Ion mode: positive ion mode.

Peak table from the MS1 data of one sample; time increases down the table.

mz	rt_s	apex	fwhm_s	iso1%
102.090	474	8.1e0	10	-
201.011	474	8.1e0	9	-
112.958	475	3.7e1	7	-
259.888	475	9.1e0	6	-
142.989	476	3.3e1	19	-
482.217	476	2.5e1	14	-
300.848	476	1.2e1	7	-
102.009	477	1.0e1	6	-
100.306	477	5.1e0	8	-
111.520	479	2.0e1	16	-
112.513	479	1.6e1	3	-
647.254	479	1.0e1	6	-
243.881	480	3.1e1	15	-
211.427	480	9.1e0	10	-
297.084	481	1.8e1	7	-
131.969	481	6.1e0	17	-
114.968	483	2.9e1	12	-
153.128	483	1.2e1	19	-
111.971	483	1.2e1	4	-
559.180	483	5.2e0	7	-
124.960	484	1.8e1	8	-
447.182	484	1.6e1	6	-
100.398	484	8.8e0	10	-
153.957	485	2.3e1	24	-
109.967	485	1.9e1	26	-
189.927	485	1.7e1	36	-
302.853	485	1.5e1	8	-
110.955	486	9.1e0	7	-
108.514	487	1.8e1	46	-
265.871	487	1.3e1	11	-
617.253	487	9.1e0	5	-
646.227	487	6.1e0	11	-
100.165	487	5.9e0	7	-
105.961	487	4.1e0	6	-
182.958	488	3.0e1	21	-
245.883	488	1.4e1	7	-
259.858	488	1.2e1	8	-
298.863	488	1.0e1	9	-
211.431	488	1.0e1	21	-
171.150	488	9.1e0	21	-
199.179	488	5.1e0	14	-
158.000	489	1.8e1	24	-
332.820	489	6.1e0	9	-
110.017	489	6.1e0	13	-
335.058	491	2.5e1	12	-
241.882	491	2.2e1	18	-
102.508	491	1.9e1	18	-
518.101	491	1.7e1	7	-
204.962	491	5.1e0	14	-
482.216	492	2.9e1	8	-
317.045	492	2.4e1	17	-
245.873	492	1.7e1	8	-
291.886	492	1.1e1	35	-
211.427	492	8.1e0	9	-
108.905	492	7.1e0	12	-
184.924	493	2.9e1	49	-
297.083	493	1.6e1	7	-
270.886	493	5.1e0	7	-
284.908	494	7.1e0	13	-
106.905	495	9.1e0	20	-
201.000	495	6.1e0	11	-
631.266	496	3.0e1	15	-
306.872	496	1.7e1	8	-
133.927	496	8.1e0	20	-
181.926	497	1.5e1	10	-
182.963	498	3.6e1	14	-
102.504	499	2.3e1	7	-
258.885	499	2.0e1	11	-
116.966	499	1.8e1	6	-
103.960	499	1.4e1	34	-
109.512	499	8.1e0	23	-
153.958	500	2.5e1	22	-
101.069	500	1.5e1	12	-
146.956	500	6.1e0	9	-
228.192	501	2.4e1	12	-
102.007	501	1.4e1	3	-
335.044	501	6.1e0	9	-
185.921	503	2.9e1	21	-
313.898	503	1.3e1	8	-
100.957	504	2.4e1	10	-
304.865	504	1.0e1	10	-
130.966	505	3.4e1	110	-
142.991	505	2.4e1	22	-
149.930	505	1.9e1	22	-
281.052	505	1.3e1	13	-
108.962	506	2.3e1	28	-
265.863	506	1.7e1	9	-
102.502	506	1.5e1	7	-
245.876	506	1.4e1	8	-
100.406	506	8.6e0	9	-
297.863	506	6.0e0	7	-
118.957	507	1.4e1	5	-
149.021	508	1.2e1	10	-
270.877	508	9.1e0	10	-
108.908	508	6.1e0	7	-
100.955	509	2.7e1	5	-
126.966	509	1.7e1	42	-
155.966	509	1.2e1	12	-
171.149	509	9.1e0	8	-
252.863	510	1.0e1	8	-
156.979	512	2.3e1	7	-
265.868	512	1.4e1	14	-
244.884	512	1.3e1	10	-
304.856	513	1.5e1	8	-
179.066	513	9.1e0	19	-
101.225	513	4.1e0	8	-
184.922	514	2.8e1	11	-
600.276	514	2.2e1	8	-
101.098	514	9.6e0	8	-
118.961	515	1.3e1	8	-
155.004	515	1.3e1	4	-
128.030	515	9.1e0	16	-
185.981	516	2.1e1	11	-
178.986	516	2.1e1	8	-
103.961	516	1.3e1	7	-
128.951	517	3.0e1	81	-
306.879	517	1.6e1	10	-
116.975	517	1.1e1	9	-
161.966	517	1.0e1	11	-
159.968	518	1.6e1	7	-
250.860	518	1.4e1	19	-
109.513	518	7.1e0	4	-
112.960	519	2.6e1	9	-
147.931	520	1.8e1	20	-
106.905	520	1.1e1	8	-
391.287	520	1.0e1	10	-
124.960	521	2.0e1	14	-
102.015	521	1.1e1	15	-
189.926	523	1.6e1	11	-
117.930	523	1.5e1	9	-
408.982	523	8.1e0	9	-
146.958	523	7.1e0	7	-
184.924	524	3.2e1	12	-
185.921	524	3.1e1	14	-
298.860	524	1.2e1	5	-
202.425	524	1.0e1	4	-
101.175	524	7.1e0	7	-
165.982	525	9.1e0	12	-
149.018	525	7.1e0	10	-
439.735	525	5.6e0	9	-
101.635	525	4.1e0	13	-
243.881	526	3.5e1	57	-
111.966	526	1.7e1	9	-
245.883	526	1.6e1	16	-
181.925	527	2.5e1	37	-
112.956	529	3.0e1	41	-
124.957	529	1.5e1	31	-
128.030	529	1.0e1	9	-
133.929	529	9.1e0	12	-
270.867	529	8.7e0	8	-
223.990	529	6.6e0	9	-
126.965	530	1.7e1	23	-
109.512	531	7.1e0	18	-
102.095	531	5.1e0	8	-
119.958	532	1.8e1	31	-
110.951	532	7.1e0	10	-
182.963	533	2.8e1	10	-
108.960	533	2.3e1	22	-
155.966	533	9.1e0	10	-
100.958	535	2.6e1	19	-
178.990	535	2.0e1	7	-
211.429	535	8.1e0	8	-
102.008	536	9.6e0	10	-
135.970	537	2.8e1	59	-
301.857	537	9.5e0	5	-
100.322	537	8.4e0	10	-
114.968	538	2.9e1	39	-
128.948	538	2.4e1	5	-
118.964	538	1.1e1	6	-
106.909	538	1.0e1	11	-
223.066	538	9.1e0	8	-
252.856	538	7.1e0	8	-
108.514	539	2.1e1	23	-
103.961	539	1.1e1	8	-
183.967	539	6.1e0	9	-
254.847	539	5.1e0	7	-
165.986	540	8.6e0	6	-
171.147	540	8.1e0	6	-
313.902	541	1.5e1	11	-
415.059	541	1.2e1	8	-
293.871	541	1.1e1	7	-
131.970	541	6.1e0	6	-
113.016	542	1.5e1	17	-
297.082	542	1.4e1	13	-
112.515	542	9.1e0	9	-
223.985	543	9.6e0	22	-
126.968	544	1.4e1	19	-
101.132	544	5.9e0	7	-
467.222	545	3.3e1	7	-
425.126	545	1.3e1	7	-
172.979	545	9.8e0	8	-
185.983	546	2.0e1	10	-
159.962	546	1.1e1	10	-
282.103	547	6.1e0	10	-
411.767	547	5.1e0	9	-
112.957	548	3.1e1	30	-
171.145	548	9.2e0	6	-
124.959	549	1.7e1	20	-
291.888	549	1.0e1	9	-
479.074	549	7.1e0	7	-
102.090	550	1.7e1	15	-
189.926	550	1.7e1	12	-
433.233	550	1.4e1	10	-
385.157	550	1.2e1	10	-
149.020	550	1.2e1	18	-
200.999	550	1.1e1	11	-
179.991	550	9.1e0	8	-
486.088	551	2.7e1	13	-
245.879	551	1.8e1	10	-
156.993	551	1.3e1	9	-
313.897	551	1.2e1	7	-
100.433	551	1.1e1	6	-
515.061	551	1.0e1	6	-
257.849	551	9.1e0	12	-
487.251	551	9.1e0	7	-
146.955	551	5.1e0	6	-
489.265	552	2.9e1	7	-
178.990	552	2.3e1	27	-
100.955	552	2.3e1	10	-
369.164	552	2.2e1	9	-
425.132	552	1.9e1	7	-
101.070	552	1.8e1	19	-
482.092	552	1.2e1	6	-
211.929	552	6.1e0	6	-
281.096	553	3.5e1	8	-
241.877	553	2.8e1	10	-
409.156	553	2.7e1	7	-
185.986	553	2.2e1	47	-
790.382	553	2.1e1	6	-
222.046	553	2.0e1	11	-
106.076	553	8.1e0	5	-
135.928	553	6.1e0	12	-
195.989	553	5.1e0	6	-
186.985	554	3.2e1	9	-
297.083	554	1.9e1	8	-
117.929	554	1.3e1	16	-
100.278	555	8.2e0	7	-
272.873	556	7.1e0	11	-
295.881	557	1.4e1	8	-
111.968	557	1.2e1	11	-
101.099	557	6.1e0	10	-
181.923	559	2.2e1	51	-
182.961	560	3.7e1	39	-
125.964	560	3.3e1	107	-
159.966	560	1.7e1	18	-
112.516	560	1.6e1	6	-
100.302	560	1.0e1	6	-
113.009	560	9.7e0	7	-
242.888	560	8.1e0	9	-
365.804	560	6.1e0	7	-
178.985	561	2.2e1	16	-
188.973	561	6.1e0	7	-
241.881	562	2.5e1	10	-
189.927	562	2.0e1	18	-
102.951	563	8.3e0	17	-
158.001	564	1.8e1	23	-
156.989	564	1.6e1	10	-
100.958	565	2.6e1	23	-
149.930	566	2.0e1	20	-
153.123	566	9.2e0	6	-
184.923	567	3.0e1	34	-
130.965	567	1.9e1	40	-
391.279	567	1.2e1	8	-
144.961	567	1.1e1	12	-
201.012	567	1.1e1	5	-
109.511	567	8.1e0	33	-
142.988	568	2.9e1	18	-
267.892	568	1.6e1	31	-
126.971	568	1.1e1	9	-
118.960	569	1.3e1	7	-
250.864	569	1.2e1	11	-
100.403	569	1.0e1	9	-
103.958	569	1.0e1	9	-
116.968	570	1.5e1	6	-
130.968	571	2.5e1	11	-
110.975	571	8.1e0	10	-
241.886	572	2.4e1	9	-
171.149	572	8.1e0	9	-
108.961	573	2.1e1	23	-
223.987	575	1.4e1	16	-
146.953	575	8.1e0	13	-
101.343	575	7.1e0	8	-
316.281	576	3.4e1	4	-
126.966	576	1.7e1	6	-
110.955	576	9.6e0	8	-
135.928	576	6.1e0	14	-
112.514	576	6.1e0	13	-
111.519	577	2.2e1	8	-
113.012	577	1.7e1	6	-
252.854	577	1.2e1	12	-
102.007	577	1.1e1	10	-
100.692	577	6.8e0	7	-
101.137	577	4.1e0	10	-
125.966	578	3.3e1	13	-
106.516	581	7.1e0	8	-
128.950	582	2.6e1	20	-
112.956	582	2.4e1	8	-
297.078	582	1.7e1	17	-
135.969	583	2.8e1	40	-
101.068	583	2.4e1	11	-
116.964	583	1.9e1	12	-
302.851	583	1.3e1	17	-
118.961	583	1.1e1	34	-
147.938	584	2.6e1	13	-
121.958	584	6.1e0	6	-
439.748	584	5.8e0	8	-
182.961	585	3.3e1	7	-
313.894	585	1.6e1	11	-
297.869	586	9.1e0	15	-
223.989	586	9.1e0	7	-
100.564	586	6.1e0	9	-
178.987	587	2.4e1	7	-
260.880	587	1.1e1	18	-
181.921	588	2.0e1	18	-
153.960	588	1.8e1	32	-
131.970	588	9.1e0	5	-
154.969	589	3.6e1	7	-
128.030	589	1.0e1	13	-
112.515	589	9.7e0	10	-
179.064	589	7.1e0	4	-
441.770	589	7.1e0	8	-
147.929	590	3.0e1	8	-
112.958	590	3.0e1	58	-
126.964	590	1.5e1	4	-
391.285	590	1.3e1	7	-
158.004	590	1.2e1	10	-
291.885	590	1.2e1	7	-
155.003	591	1.1e1	14	-
174.958	591	9.1e0	9	-
295.885	591	8.5e0	5	-
281.044	592	1.3e1	11	-
116.968	592	1.1e1	7	-
181.925	593	2.2e1	9	-
144.963	593	2.0e1	7	-
245.879	593	1.8e1	13	-
142.987	594	2.9e1	10	-
149.936	594	1.8e1	5	-
189.926	594	1.4e1	7	-
116.949	594	7.1e0	10	-
100.417	594	6.9e0	8	-
100.956	595	2.5e1	63	-
147.939	595	2.3e1	9	-
183.923	595	1.4e1	16	-
170.093	595	6.1e0	7	-
102.507	596	2.2e1	41	-
153.124	596	1.5e1	28	-
102.008	596	1.5e1	12	-
250.865	596	1.4e1	7	-
101.428	596	1.0e1	8	-
306.889	597	1.7e1	9	-
101.066	598	2.0e1	8	-
195.989	598	8.1e0	11	-
287.848	598	7.0e0	14	-
142.961	599	1.2e1	5	-
291.885	601	1.5e1	4	-
126.967	602	1.4e1	7	-
149.020	602	1.3e1	22	-
112.516	603	1.2e1	8	-
244.882	603	1.2e1	8	-
100.079	603	8.9e0	10	-
211.429	603	8.1e0	8	-
189.924	604	1.8e1	13	-
109.967	604	1.6e1	13	-
103.963	604	1.3e1	11	-
124.957	605	2.1e1	4	-
158.001	605	1.9e1	8	-
185.989	605	1.9e1	19	-
111.518	606	2.9e1	12	-
241.880	606	2.6e1	11	-
100.444	606	1.5e1	11	-
113.015	607	1.8e1	4	-
391.279	607	1.7e1	18	-
350.247	607	9.1e0	9	-
110.970	609	1.3e1	14	-
255.857	609	5.1e0	7	-
119.960	610	1.8e1	6	-
318.301	611	2.3e1	11	-
182.958	612	2.5e1	10	-
178.988	612	1.7e1	12	-
100.894	612	6.1e0	12	-
101.220	613	4.1e0	8	-
245.878	615	2.3e1	14	-
159.959	615	1.1e1	12	-
100.457	615	6.1e0	9	-
189.928	616	1.7e1	5	-
350.253	616	1.1e1	16	-
153.130	616	9.1e0	5	-
165.984	616	6.1e0	14	-
142.988	617	3.0e1	5	-
263.890	617	8.1e0	9	-
146.956	618	1.0e1	7	-
211.426	618	8.1e0	15	-
223.064	618	7.1e0	6	-
114.964	619	2.5e1	27	-
181.922	619	1.8e1	8	-
161.969	619	1.0e1	10	-
188.981	619	9.7e0	5	-
112.516	619	9.1e0	13	-
100.824	619	4.8e0	7	-
156.983	620	1.8e1	8	-
